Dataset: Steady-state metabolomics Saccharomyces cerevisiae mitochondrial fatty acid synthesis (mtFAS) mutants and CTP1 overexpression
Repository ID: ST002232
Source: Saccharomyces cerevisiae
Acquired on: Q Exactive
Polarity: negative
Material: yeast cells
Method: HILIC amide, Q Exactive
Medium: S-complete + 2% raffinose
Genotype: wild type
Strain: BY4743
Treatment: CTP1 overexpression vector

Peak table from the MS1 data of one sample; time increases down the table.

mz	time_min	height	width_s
343.141	2.57	1.5e6	1
189.090	2.57	1.5e6	4
263.080	2.57	1.5e6	3
289.096	2.57	1.5e6	8
277.084	2.57	1.5e6	2
132.032	2.57	1.5e6	3
225.078	2.57	1.4e6	3
306.122	2.57	1.4e6	2
161.036	2.57	1.3e6	3
238.093	2.57	1.3e6	3
133.057	2.57	1.3e6	15
206.047	2.57	1.3e6	4
329.127	2.57	1.3e6	3
248.069	2.57	1.3e6	2
134.895	2.58	5.4e6	2
134.048	2.58	3.4e6	4
283.264	2.58	2.0e6	2
172.992	2.58	1.6e6	7
106.038	2.59	4.1e6	1
82.041	2.60	4.9e6	1
238.110	2.60	1.5e6	3
106.005	2.60	1.5e6	4
228.089	2.60	4.4e6	2
82.030	2.60	3.0e6	2
177.042	2.60	2.6e6	9
268.095	2.60	2.4e6	1
238.074	2.60	2.1e6	3
244.084	2.60	2.1e6	3
215.058	2.60	2.1e6	2
136.016	2.60	2.0e6	6
151.026	2.60	1.7e6	2
162.042	2.60	1.7e6	5
204.053	2.60	1.7e6	4
319.142	2.60	1.6e6	1
292.095	2.60	1.5e6	4
214.085	2.60	1.4e6	4
269.079	2.60	1.4e6	3
121.005	2.60	1.4e6	10
134.047	2.62	3.3e6	1
310.099	2.62	2.4e6	5
96.964	2.62	1.5e6	8
149.061	2.65	4.8e6	4
106.038	2.65	4.1e6	1
82.030	2.65	2.5e6	2
106.037	2.65	2.2e6	1
145.087	2.65	2.1e6	4
82.041	2.65	3.4e6	5
93.021	2.65	2.7e6	2
427.322	2.65	1.4e6	3
166.026	2.65	1.3e6	5
156.032	2.68	2.3e6	1
90.013	2.68	1.5e6	2
131.041	2.68	4.6e6	3
107.038	2.68	4.4e6	5
279.111	2.68	2.7e6	4
197.058	2.68	2.7e6	5
262.085	2.68	1.7e6	4
185.058	2.68	1.6e6	5
214.093	2.68	1.5e6	6
305.127	2.70	1.8e6	5
173.058	2.70	1.6e6	6
82.030	2.70	2.4e6	3
280.095	2.70	1.5e6	5
120.044	2.70	1.3e6	8
252.100	2.71	8.8e6	3
131.072	2.71	5.8e6	3
134.060	2.71	4.3e6	4
238.085	2.71	3.9e6	5
82.041	2.71	3.7e6	2
240.101	2.71	3.1e6	3
291.111	2.71	3.0e6	3
235.074	2.71	2.9e6	2
282.111	2.71	2.7e6	2
250.085	2.71	2.5e6	5
293.127	2.71	2.5e6	3
276.100	2.71	2.4e6	3
241.121	2.71	1.9e6	2
238.074	2.71	1.7e6	5
265.084	2.71	1.7e6	4
317.127	2.71	1.7e6	2
256.084	2.71	1.6e6	2
332.138	2.71	1.5e6	4
321.122	2.71	1.4e6	3
309.122	2.71	1.3e6	6
281.127	2.71	1.3e6	2
228.053	2.71	1.3e6	6
87.009	2.71	7.8e6	3
315.254	2.71	6.1e6	3
165.056	2.71	4.7e6	5
116.051	2.71	3.8e6	2
235.088	2.71	3.1e6	2
287.223	2.71	2.1e6	3
291.100	2.71	2.0e6	3
171.103	2.71	1.7e6	2
197.072	2.71	1.4e6	2
128.018	2.71	1.4e6	3
147.046	2.71	1.4e6	3
347.103	2.71	1.3e6	3
126.002	2.71	1.3e6	2
254.116	2.71	2.1e6	3
